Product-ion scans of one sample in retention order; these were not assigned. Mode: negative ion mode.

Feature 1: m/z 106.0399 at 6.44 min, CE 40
Large (25-100%): 106.0399
Small (0-25%): 64.0180, 65.0133

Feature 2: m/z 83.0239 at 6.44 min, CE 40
Large (25-100%): 83.0238, 59.6546, 62.9570, 56.3720, 64.7042, 58.5521

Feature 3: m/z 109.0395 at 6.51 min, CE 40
Large (25-100%): 67.0289, 109.0398, 51.3085
Small (0-25%): 56.5658

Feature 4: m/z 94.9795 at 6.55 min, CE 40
Large (25-100%): 76.9688, 94.9795

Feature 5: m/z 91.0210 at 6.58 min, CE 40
Large (25-100%): 74.9896
Small (0-25%): 59.9660, 50.0027, 91.0218

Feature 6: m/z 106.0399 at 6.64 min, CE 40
Large (25-100%): 65.0133
Small (0-25%): 66.0088, 78.0303, 100.9292

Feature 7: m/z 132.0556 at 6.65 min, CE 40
Large (25-100%): 67.0288, 91.0290, 132.0550, 94.0308, 75.0144

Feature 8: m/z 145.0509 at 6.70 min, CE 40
Large (25-100%): 118.0400, 83.8776, 140.1835, 98.0097

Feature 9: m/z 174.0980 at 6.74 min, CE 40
Large (25-100%): 156.0748, 174.0980, 75.0118
Small (0-25%): 65.2806, 150.4718, 136.6085, 78.8031, 85.1516

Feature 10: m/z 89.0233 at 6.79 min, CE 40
Large (25-100%): 89.0235, 57.3295, 62.6783, 54.7470

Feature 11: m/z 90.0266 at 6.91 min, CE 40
Large (25-100%): 90.0266, 64.0271, 86.1017

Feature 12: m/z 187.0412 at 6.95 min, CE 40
Large (25-100%): 187.0411, 115.0198
Small (0-25%): 115.4417, 154.3763

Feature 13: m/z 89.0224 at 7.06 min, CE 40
Large (25-100%): 89.0233
Small (0-25%): 69.8353

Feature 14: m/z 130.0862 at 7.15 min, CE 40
Large (25-100%): 130.0862
Small (0-25%): 62.6790, 56.5490, 50.8271, 62.0497

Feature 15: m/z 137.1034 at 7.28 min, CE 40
Large (25-100%): 137.1035
Small (0-25%): 78.2946, 104.7691, 90.2049, 68.2880, 82.1451, 59.4063, 85.6466, 74.8313, 74.8382

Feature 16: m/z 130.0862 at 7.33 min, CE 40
Large (25-100%): 63.6582, 59.9446, 75.8574, 52.5823, 110.0014, 67.6177, 85.0691, 105.4311

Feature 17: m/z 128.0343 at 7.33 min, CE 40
Large (25-100%): 128.0342, 124.8734, 100.7900, 115.4413, 69.8367, 91.1632, 70.8794

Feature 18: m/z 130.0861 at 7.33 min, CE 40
Large (25-100%): 89.0131, 65.0132, 65.7329, 115.4447, 111.1804, 96.4545, 103.7003, 108.0275

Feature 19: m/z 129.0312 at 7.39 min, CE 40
Large (25-100%): 129.0312
Small (0-25%): 88.3864, 69.4018, 73.0215, 90.4215, 100.5644, 104.4250, 53.8031, 109.7608

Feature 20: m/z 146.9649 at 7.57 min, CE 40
Large (25-100%): 61.9872
Small (0-25%): 50.7836, 87.3359, 56.3801, 78.7068, 136.1057

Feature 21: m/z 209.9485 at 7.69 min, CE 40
Large (25-100%): 61.9871, 209.9491
Small (0-25%): 95.6445, 67.5855

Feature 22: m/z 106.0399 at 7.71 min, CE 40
Large (25-100%): 106.0399
Small (0-25%): 65.0134, 64.0182, 62.6774, 100.5640, 73.1674

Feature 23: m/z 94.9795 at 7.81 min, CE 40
Large (25-100%): 76.9689, 94.9795

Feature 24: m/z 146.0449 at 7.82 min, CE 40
Large (25-100%): 74.0236, 116.0338, 115.4429, 114.1917, 113.7771, 106.7650

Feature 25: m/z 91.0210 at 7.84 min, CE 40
Large (25-100%): 74.9895
Small (0-25%): 59.9661, 75.9609

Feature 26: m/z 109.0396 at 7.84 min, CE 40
Large (25-100%): 67.0289, 109.0393, 57.4613, 62.4177, 55.1998

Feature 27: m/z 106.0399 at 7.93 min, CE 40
Large (25-100%): 65.0133
Small (0-25%): 66.0084, 72.9562, 65.0882

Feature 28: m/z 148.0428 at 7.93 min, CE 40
Large (25-100%): 73.9380, 133.8905, 104.1646, 74.7879, 73.1092

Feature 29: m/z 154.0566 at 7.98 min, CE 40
Large (25-100%): 51.3080, 70.3280, 51.9200, 114.9825, 66.9400, 53.4588

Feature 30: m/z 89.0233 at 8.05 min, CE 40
Large (25-100%): 78.2936, 84.5261, 81.3927, 55.4193, 69.4487

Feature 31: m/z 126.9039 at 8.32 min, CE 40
Large (25-100%): 126.9039
Small (0-25%): 88.3868, 69.8116, 82.9466, 102.6414

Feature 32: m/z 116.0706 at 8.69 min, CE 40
Large (25-100%): 116.0707
Small (0-25%): 50.2169, 80.2340, 51.1300, 99.9819, 62.8667

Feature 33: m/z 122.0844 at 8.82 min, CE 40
Large (25-100%): 122.0844, 114.8295, 65.6162, 59.5551

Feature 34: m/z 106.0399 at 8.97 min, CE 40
Large (25-100%): 106.0399
Small (0-25%): 65.0135, 64.0179, 100.5601

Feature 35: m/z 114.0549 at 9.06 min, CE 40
Large (25-100%): 114.0549
Small (0-25%): 94.0145, 101.3995, 67.4860, 108.6555

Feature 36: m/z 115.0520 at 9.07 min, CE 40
Large (25-100%): 115.0517
Small (0-25%): 98.3090, 107.1065

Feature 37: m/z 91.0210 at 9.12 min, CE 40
Large (25-100%): 74.9897
Small (0-25%): 59.9661, 72.9130, 52.9945

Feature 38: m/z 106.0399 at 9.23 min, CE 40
Large (25-100%): 65.0132, 104.1844, 103.0615, 53.9025

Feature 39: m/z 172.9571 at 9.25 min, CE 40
Large (25-100%): 154.9464
Small (0-25%): 172.9573, 76.9688, 88.3869, 63.4395, 65.2577, 94.2433, 95.3552, 64.3373, 107.6944

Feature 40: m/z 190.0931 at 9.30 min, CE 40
Large (25-100%): 190.0933, 172.0698, 127.0762
Small (0-25%): 99.0543, 75.0120, 164.7926, 106.8762

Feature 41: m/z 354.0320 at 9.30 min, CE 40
Large (25-100%): 216.5320
Small (0-25%): 279.3402, 108.4436, 199.1214

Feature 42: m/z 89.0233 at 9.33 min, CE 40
Large (25-100%): 66.5537, 78.2955, 73.2530

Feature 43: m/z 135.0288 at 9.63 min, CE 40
Large (25-100%): 75.0074, 135.0284
Small (0-25%): 111.7227, 64.5839, 69.8375, 60.7721

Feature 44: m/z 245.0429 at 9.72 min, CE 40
Large (25-100%): 218.4659
Small (0-25%): 226.2567, 68.4248, 145.6153, 103.6219, 186.9984, 132.0521, 50.7874, 117.5807, 115.4387

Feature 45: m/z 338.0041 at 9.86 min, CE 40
Large (25-100%): 216.7628
Small (0-25%): 161.9519, 209.6752, 90.7541, 128.4607

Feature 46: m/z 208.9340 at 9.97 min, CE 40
Large (25-100%): 88.3864, 58.8784, 150.5349, 106.1089, 101.2625, 129.2827, 100.9279

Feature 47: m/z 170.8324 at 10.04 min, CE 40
Large (25-100%): 170.8324
Small (0-25%): 115.4475, 112.2133, 56.5668, 98.7608, 147.5910, 97.9575, 52.5510, 93.8991, 66.6874

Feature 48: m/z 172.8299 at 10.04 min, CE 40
Large (25-100%): 172.8300
Small (0-25%): 90.9609, 64.7407, 62.1004, 58.2981

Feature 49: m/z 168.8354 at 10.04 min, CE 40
Large (25-100%): 168.8353
Small (0-25%): 58.7629, 159.7086, 69.8356, 55.7061, 121.7104, 53.8956, 64.9581

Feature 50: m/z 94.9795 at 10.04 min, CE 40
Large (25-100%): 78.9659, 50.3680, 84.8252

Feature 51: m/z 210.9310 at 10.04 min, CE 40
Large (25-100%): 165.2357, 51.3082, 109.7472, 91.3529, 57.4227

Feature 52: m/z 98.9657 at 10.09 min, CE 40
Large (25-100%): 91.8033, 88.3842, 65.3345

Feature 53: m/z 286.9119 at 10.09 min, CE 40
Large (25-100%): 226.2630, 273.0639, 268.0254, 51.0050

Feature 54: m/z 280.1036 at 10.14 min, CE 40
Large (25-100%): 217.7015
Small (0-25%): 114.8755, 150.9120, 100.6599, 133.8194, 134.3679, 66.5566, 186.9954

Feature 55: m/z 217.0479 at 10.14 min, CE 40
Large (25-100%): 133.8899, 184.8781, 197.9118, 141.1344

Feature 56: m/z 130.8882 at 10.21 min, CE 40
Large (25-100%): 130.8881
Small (0-25%): 63.1883, 92.9582, 68.8720, 69.8349, 101.4314, 66.6496, 66.3942

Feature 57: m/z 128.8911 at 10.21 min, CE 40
Large (25-100%): 128.8911
Small (0-25%): 100.5648, 78.3341, 70.6617, 69.0416, 76.1626, 113.9268, 85.2921, 52.8259

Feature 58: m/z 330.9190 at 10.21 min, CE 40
Large (25-100%): 222.8730, 222.8947, 100.5673, 202.3614, 180.7599, 82.5798

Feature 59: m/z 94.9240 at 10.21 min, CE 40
Large (25-100%): 76.9688
Small (0-25%): 78.1042, 50.0762

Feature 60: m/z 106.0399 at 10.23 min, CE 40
Large (25-100%): 106.0398, 66.5593, 76.8290, 99.8849, 95.6452

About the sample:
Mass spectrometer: Thermo Q Exactive Orbitrap
Study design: Cell culture medium (DMEM with 10% fetal bovine serum) was treated with or without hydrogen peroxide to find catabolic products of tryptophan. The metabolomes of treated and untreated medium were compared by untargeted LC-MS.
Run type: medium control
Material: DMEM with 10% fetal bovine serum
Treatment: untreated
This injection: chromatography: HILIC; SeQuant ZIC-pHILIC 5um polymer, 150x2.1mm; group: NT
Dataset: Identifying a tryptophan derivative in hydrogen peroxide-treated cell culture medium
